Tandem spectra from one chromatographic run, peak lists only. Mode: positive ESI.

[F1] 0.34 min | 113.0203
113.019 (100), 95.063 (11), 86.059 (6)

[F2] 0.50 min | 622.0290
622.027 (100), 619.149 (4), 558.016 (7), 493.999 (4), 478.001 (6), 475.997 (7), 455.988 (6), 393.973 (16), 370.962 (4), 331.959 (4), 329.055 (4), 308.926 (4), 293.880 (4), 291.937 (3), 289.318 (3), 285.955 (3), 270.943 (3), 268.947 (3), 267.893 (4), 247.995 (5), 246.916 (6), 241.947 (4), 216.004 (4), 214.997 (3), 206.967 (8), 188.976 (4), 127.043 (6), 86.090 (4)

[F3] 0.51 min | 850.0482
808.993 (15), 808.000 (100), 807.934 (5), 807.849 (4), 807.810 (3), 753.004 (3), 695.860 (3), 684.349 (3), 675.975 (7), 622.735 (5), 613.130 (3), 584.971 (4), 583.398 (3), 563.977 (3), 543.978 (4), 543.947 (4), 392.000 (3), 317.937 (3), 247.936 (4), 247.012 (4), 209.963 (3), 209.080 (3), 201.072 (3)

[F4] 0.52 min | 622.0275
622.026 (100), 558.018 (4), 553.055 (2), 540.005 (8), 531.840 (3), 516.054 (3), 477.993 (3), 456.001 (5), 438.968 (4), 422.156 (2), 411.943 (3), 393.971 (4), 360.950 (3), 352.946 (4), 331.950 (3), 289.940 (2), 276.946 (2), 268.931 (3), 264.991 (3), 258.100 (3), 254.922 (3), 247.936 (3), 246.923 (5), 245.936 (3), 227.922 (11), 212.922 (3), 210.048 (2), 175.013 (2)

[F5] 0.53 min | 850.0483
850.047 (47), 808.997 (10), 807.995 (100), 807.908 (10), 788.316 (5), 720.502 (3), 655.977 (5), 608.593 (3), 563.958 (5), 554.894 (3), 543.963 (13), 471.963 (5), 370.961 (3), 337.936 (4), 319.933 (5), 248.915 (3), 245.933 (6), 220.048 (3), 175.984 (3), 164.957 (5)

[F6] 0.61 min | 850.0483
850.054 (37), 809.995 (5), 809.061 (4), 809.004 (17), 808.000 (100), 794.888 (3), 686.357 (4), 675.983 (7), 563.982 (5), 471.970 (4), 431.943 (5), 348.969 (3), 315.949 (3), 295.927 (5), 167.939 (3), 159.022 (3)

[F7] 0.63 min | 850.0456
850.048 (30), 809.005 (14), 808.004 (100), 807.856 (6), 790.185 (5), 770.755 (3), 722.870 (4), 694.024 (4), 675.973 (11), 671.816 (4), 653.852 (4), 597.343 (4), 583.933 (4), 563.981 (4), 546.960 (3), 546.829 (4), 543.966 (12), 539.944 (4), 480.011 (4), 388.076 (3), 373.975 (3), 339.953 (4), 319.928 (5), 276.973 (6), 246.919 (3), 244.931 (4), 237.942 (4), 206.977 (4)

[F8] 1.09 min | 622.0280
622.028 (100), 620.328 (3), 540.997 (3), 540.007 (10), 531.680 (3), 530.956 (3), 498.911 (3), 482.878 (4), 466.823 (3), 431.916 (3), 413.978 (6), 393.967 (10), 331.949 (3), 329.941 (2), 311.846 (3), 308.010 (3), 299.100 (3), 292.004 (3), 287.946 (2), 285.127 (3), 270.985 (3), 245.931 (4), 236.923 (3), 214.984 (3), 203.976 (3), 186.075 (3), 162.964 (3), 75.881 (4)

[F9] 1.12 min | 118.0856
118.086 (100), 100.045 (5)

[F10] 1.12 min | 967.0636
924.002 (6), 923.017 (25), 922.011 (100), 921.869 (5), 808.024 (4), 789.982 (10), 320.096 (3), 226.994 (3)

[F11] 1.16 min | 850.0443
850.048 (60), 823.875 (5), 809.005 (21), 808.731 (5), 808.004 (100), 807.932 (19), 806.113 (5), 696.008 (6), 676.975 (7), 675.981 (14), 670.637 (4), 655.997 (6), 644.867 (5), 608.292 (5), 543.963 (9), 541.164 (6), 529.735 (4), 506.916 (4), 481.004 (6), 339.940 (8), 329.980 (6), 319.936 (6), 267.026 (4), 265.022 (5), 247.935 (5), 215.966 (8), 203.052 (7), 153.000 (9)

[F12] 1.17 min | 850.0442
850.056 (39), 808.983 (16), 808.002 (100), 807.929 (5), 775.942 (4), 728.879 (4), 727.750 (5), 675.974 (6), 655.986 (8), 649.780 (5), 620.710 (4), 578.680 (4), 564.767 (4), 563.980 (11), 546.964 (4), 543.954 (6), 497.812 (5), 429.876 (3), 411.940 (7), 376.964 (4), 369.944 (5), 362.795 (4), 353.966 (3), 266.936 (4), 245.937 (7), 234.966 (3), 173.172 (7), 170.012 (4)

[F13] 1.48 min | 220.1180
220.119 (100), 203.113 (6), 202.108 (28), 202.049 (6), 198.957 (4), 192.999 (7), 191.004 (21), 190.928 (3), 183.021 (4), 180.937 (11), 174.114 (6), 168.090 (8), 132.004 (6), 116.032 (7), 116.003 (8), 90.056 (22), 86.068 (7), 84.963 (6)

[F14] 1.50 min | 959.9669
959.966 (100), 957.993 (62), 940.973 (10), 925.813 (14), 921.982 (20), 902.002 (11), 863.395 (14), 798.359 (15), 790.419 (11), 779.501 (14), 710.217 (15), 677.991 (13), 657.343 (14), 603.722 (11), 602.864 (17), 580.948 (11), 560.062 (10), 508.964 (15), 497.529 (15), 448.908 (10), 444.527 (11), 442.471 (13), 433.977 (14), 346.138 (12), 319.771 (11), 242.098 (16), 173.042 (10), 140.071 (17)

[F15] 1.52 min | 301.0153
301.012 (14), 299.138 (6), 285.253 (5), 284.201 (6), 276.071 (6), 264.078 (13), 262.942 (7), 247.020 (6), 242.096 (7), 235.972 (6), 226.170 (6), 223.057 (16), 222.060 (13), 221.059 (100), 204.041 (6), 198.067 (5), 196.080 (6), 187.095 (8), 187.007 (6), 186.092 (19), 186.061 (6), 185.083 (20), 169.066 (5), 139.996 (6), 137.059 (5), 136.062 (7), 127.034 (6), 108.049 (6)

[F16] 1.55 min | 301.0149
301.015 (37), 299.147 (5), 296.091 (3), 295.087 (3), 294.091 (5), 276.074 (11), 264.085 (13), 258.255 (3), 252.053 (6), 224.054 (5), 223.055 (27), 222.065 (11), 221.058 (100), 219.046 (8), 217.781 (5), 204.034 (11), 198.108 (4), 190.018 (4), 187.092 (4), 186.088 (76), 185.081 (30), 184.067 (4), 184.016 (7), 170.074 (4), 163.993 (5), 145.058 (4), 127.999 (3), 117.074 (4)

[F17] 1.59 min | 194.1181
194.119 (100), 192.009 (9), 183.024 (8), 169.917 (6), 153.950 (8), 148.985 (11), 136.049 (8), 135.045 (5), 127.985 (7), 121.027 (10), 119.048 (8), 102.972 (8), 89.057 (7)

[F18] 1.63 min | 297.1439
297.144 (100), 292.188 (6), 279.141 (3), 263.218 (8), 260.048 (6), 254.887 (6), 249.157 (3), 249.046 (7), 246.087 (9), 211.024 (6), 210.161 (3), 195.022 (5), 194.115 (5), 193.101 (8), 192.101 (16), 190.133 (5), 136.063 (12), 130.090 (5), 128.108 (6), 126.086 (3)

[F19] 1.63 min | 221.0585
221.060 (100), 209.064 (13), 205.100 (14), 202.150 (15), 194.017 (6), 190.977 (8), 187.094 (15), 186.087 (37), 185.083 (29), 175.092 (8), 175.032 (12), 170.943 (8), 165.054 (9), 163.033 (13), 151.009 (14), 146.993 (11), 146.056 (12), 135.948 (7), 107.061 (9), 91.042 (10)

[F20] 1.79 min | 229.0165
229.016 (82), 211.168 (6), 210.039 (9), 207.991 (6), 207.056 (10), 205.994 (8), 204.968 (15), 201.061 (4), 193.125 (6), 188.068 (9), 186.958 (30), 183.147 (6), 181.975 (6), 181.951 (9), 175.941 (6), 173.059 (10), 167.108 (6), 163.940 (5), 158.025 (11), 157.038 (4), 153.943 (6), 150.041 (7), 149.059 (100), 148.046 (14), 128.948 (7), 121.047 (9), 114.957 (7)

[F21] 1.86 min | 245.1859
245.189 (100), 240.930 (9), 238.061 (6), 232.948 (14), 227.119 (8), 227.003 (7), 221.011 (9), 215.057 (7), 211.173 (8), 211.068 (13), 192.135 (4), 187.090 (6), 187.012 (11), 179.034 (4), 160.023 (8), 127.073 (9), 125.081 (9), 109.097 (6), 97.041 (5), 95.104 (9), 86.097 (65)

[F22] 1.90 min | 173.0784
173.078 (100), 168.021 (6), 163.052 (5), 162.012 (20), 150.011 (36), 149.942 (11), 149.012 (9), 132.001 (18), 131.928 (13), 126.091 (9), 122.019 (6), 104.034 (9)

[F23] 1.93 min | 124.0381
124.040 (100), 99.947 (4), 80.049 (5)

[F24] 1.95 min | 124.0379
124.040 (100), 113.962 (11), 101.942 (9)

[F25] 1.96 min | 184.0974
184.096 (49), 177.976 (14), 174.976 (6), 174.057 (4), 172.070 (5), 172.030 (4), 167.100 (3), 163.117 (3), 160.970 (13), 159.968 (44), 159.940 (3), 151.977 (4), 149.985 (5), 143.956 (5), 141.954 (17), 141.915 (4), 138.993 (6), 113.961 (10), 110.069 (5), 109.064 (100), 109.034 (4), 100.114 (4), 98.972 (5), 97.966 (9), 86.093 (5), 81.068 (10)

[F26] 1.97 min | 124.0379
124.037 (100), 107.072 (12), 106.029 (9), 99.947 (14), 84.960 (10), 80.050 (28)

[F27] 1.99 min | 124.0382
124.039 (100), 113.958 (8), 112.961 (5), 109.004 (6), 106.025 (6), 100.026 (8), 84.959 (12)

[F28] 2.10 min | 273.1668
273.165 (100), 270.995 (4), 269.995 (7), 263.044 (6), 255.222 (4), 238.183 (10), 237.192 (4), 231.945 (5), 231.128 (6), 229.103 (5), 227.962 (5), 222.102 (9), 213.998 (5), 213.930 (7), 213.077 (7), 199.971 (6), 176.019 (7), 169.021 (4), 156.006 (4), 144.053 (4), 138.042 (6), 137.131 (3), 130.065 (6), 124.991 (5), 117.067 (6)

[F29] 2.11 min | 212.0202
210.016 (11), 201.944 (34), 201.867 (10), 201.001 (18), 193.938 (11), 190.004 (8), 189.002 (22), 170.941 (10), 169.173 (7), 168.948 (13), 167.012 (10), 162.009 (11), 158.010 (12), 157.014 (8), 156.011 (100), 147.997 (12), 143.997 (6), 143.024 (15), 138.056 (15), 125.987 (22), 125.129 (14), 109.047 (9), 108.036 (9), 92.047 (16), 90.895 (11), 84.959 (6)

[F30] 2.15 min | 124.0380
124.038 (100), 122.013 (5), 100.943 (5), 84.953 (6), 80.051 (8)

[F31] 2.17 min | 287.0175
287.018 (11), 285.289 (4), 285.223 (3), 285.131 (100), 285.083 (3), 285.019 (23), 257.998 (3), 246.991 (3), 240.771 (4), 158.005 (3), 156.008 (29), 155.024 (4), 109.045 (3), 108.041 (5)

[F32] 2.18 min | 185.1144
185.114 (100), 181.126 (2), 174.074 (3), 171.992 (2), 163.116 (10), 161.968 (1), 157.972 (2), 155.974 (2), 152.985 (2), 151.945 (2), 133.976 (3), 131.973 (2), 116.972 (2), 116.949 (2), 113.093 (3), 113.064 (2), 112.085 (3), 97.023 (2)

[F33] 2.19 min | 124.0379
124.040 (100), 102.966 (4), 96.044 (7), 84.944 (3)

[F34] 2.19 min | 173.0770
173.077 (100), 167.947 (8), 158.993 (8), 150.014 (65), 149.941 (16), 148.979 (10), 148.952 (8), 147.986 (9), 143.993 (11), 141.014 (7), 132.002 (14), 131.929 (24), 130.031 (7), 129.982 (7), 122.005 (7), 118.973 (8)

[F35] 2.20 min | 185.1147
185.116 (100), 181.949 (7), 181.126 (12), 180.020 (4), 179.020 (7), 179.005 (4), 177.026 (9), 167.984 (5), 164.113 (6), 163.949 (7), 163.114 (38), 161.965 (7), 159.969 (6), 158.055 (8), 157.006 (10), 153.019 (4), 143.996 (11), 141.056 (4), 132.974 (6), 127.096 (7), 118.940 (7), 117.976 (6), 115.947 (7), 114.968 (7), 98.967 (7), 89.044 (8)

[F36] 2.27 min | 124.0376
124.039 (100), 113.963 (11), 106.026 (6), 99.937 (6)

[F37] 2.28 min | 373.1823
373.180 (100), 371.121 (6), 355.168 (9), 349.993 (7), 339.020 (6), 331.324 (7), 330.826 (6), 304.894 (7), 297.170 (9), 285.121 (6), 277.079 (7), 276.960 (8), 257.079 (6), 240.030 (6), 220.968 (7), 199.176 (8), 186.075 (6), 175.109 (6), 174.957 (6), 171.100 (6), 135.117 (7), 134.072 (6), 123.114 (9), 111.045 (7), 103.075 (9), 99.984 (8), 85.029 (14), 77.040 (6)

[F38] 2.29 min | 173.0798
173.079 (54), 162.010 (4), 156.098 (5), 150.013 (100), 149.993 (5), 149.942 (15), 146.987 (7), 132.001 (10), 131.923 (5), 131.094 (5), 117.077 (5), 102.942 (7), 84.958 (5), 84.082 (7)

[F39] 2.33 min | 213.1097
213.109 (100), 189.997 (3), 189.030 (7), 189.017 (5), 186.072 (4), 170.941 (5), 168.979 (4), 155.969 (2), 143.992 (7), 133.017 (4), 116.068 (4), 95.021 (9), 84.960 (12), 78.003 (4)

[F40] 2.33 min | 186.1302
186.133 (100), 183.124 (16), 183.016 (8), 181.127 (34), 181.011 (13), 176.999 (23), 165.113 (12), 164.983 (10), 164.052 (13), 163.114 (40), 162.101 (19), 155.034 (21), 151.075 (12), 149.010 (12), 145.105 (23), 144.993 (9), 144.089 (12), 141.088 (16), 131.970 (14), 127.097 (12), 102.967 (7), 98.973 (5), 84.956 (8), 82.075 (13), 75.029 (9)

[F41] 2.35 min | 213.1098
213.110 (100), 211.145 (11), 207.034 (5), 186.985 (7), 185.023 (11), 172.952 (17), 165.003 (9), 159.018 (4), 146.994 (6), 143.992 (16), 143.074 (10), 131.927 (9), 116.968 (9), 84.960 (16)

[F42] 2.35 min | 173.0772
173.078 (100), 169.981 (11), 167.944 (8), 167.008 (12), 152.013 (8), 150.013 (59), 149.939 (7), 147.998 (7), 137.963 (12), 132.930 (9), 132.000 (12), 131.930 (29), 113.939 (6), 102.969 (7), 89.905 (6), 79.020 (8)

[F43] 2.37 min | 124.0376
124.038 (100), 121.141 (23), 78.035 (5)

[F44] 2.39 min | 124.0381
124.038 (100), 90.947 (3), 84.959 (5), 81.071 (7)

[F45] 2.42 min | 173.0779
173.076 (100), 167.947 (12), 155.109 (10), 150.011 (60), 149.940 (30), 147.993 (9), 132.006 (6), 125.986 (10), 113.027 (12), 100.996 (10), 90.903 (7), 84.959 (13)

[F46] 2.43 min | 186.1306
186.133 (55), 182.132 (9), 181.963 (7), 181.124 (51), 179.976 (6), 178.840 (6), 164.060 (9), 163.960 (5), 163.113 (100), 163.087 (7), 162.003 (11), 161.969 (7), 159.992 (10), 146.110 (7), 145.106 (16), 144.998 (14), 143.962 (11), 143.059 (11), 140.011 (7), 136.958 (10), 127.093 (26), 118.996 (9), 117.983 (8), 117.072 (7), 114.038 (6), 77.006 (16), 75.025 (16)

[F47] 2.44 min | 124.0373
124.039 (100), 113.962 (8), 88.025 (11), 80.048 (5)

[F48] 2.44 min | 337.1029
337.106 (100), 335.236 (9), 335.181 (20), 334.216 (8), 308.975 (16), 307.887 (11), 300.842 (9), 298.031 (12), 295.949 (11), 290.883 (6), 283.056 (9), 270.891 (17), 264.009 (7), 262.904 (6), 249.091 (10), 237.064 (11), 229.073 (10), 224.024 (9), 220.986 (11), 202.829 (6), 200.991 (9), 128.065 (11), 127.110 (11), 127.087 (11), 121.064 (8)

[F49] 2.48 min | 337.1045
337.106 (100), 320.187 (12), 319.284 (21), 312.948 (13), 307.143 (10), 306.096 (15), 296.965 (16), 280.934 (6), 278.998 (5), 275.126 (9), 274.921 (8), 265.075 (7), 262.129 (8), 256.134 (17), 238.002 (16), 196.123 (13), 193.028 (6), 181.087 (6), 180.125 (8), 165.091 (10), 163.026 (7), 161.133 (9), 140.006 (15), 138.993 (10), 113.061 (10), 98.971 (8)

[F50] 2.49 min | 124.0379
124.038 (100), 113.965 (17), 112.021 (11), 97.040 (4), 84.961 (28), 78.029 (7)

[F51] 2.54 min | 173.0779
173.077 (100), 169.948 (5), 168.026 (3), 167.952 (6), 160.993 (3), 157.017 (4), 155.979 (5), 155.106 (7), 155.000 (4), 154.969 (4), 153.957 (3), 151.939 (8), 151.011 (4), 150.904 (4), 150.013 (75), 149.940 (19), 149.066 (5), 132.003 (5), 131.929 (15), 130.932 (4), 130.076 (4), 126.927 (4), 125.975 (3), 122.024 (4), 115.957 (3), 114.034 (3), 113.963 (2), 108.901 (4)

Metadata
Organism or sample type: Mus musculus
Instrument: Bruker impact HD (Q-TOF)
Time: embryonic day 17.5
Dataset: Maternal and fetal metabolites during MIA (mouse) Streptomycin/control E17.5
Tags: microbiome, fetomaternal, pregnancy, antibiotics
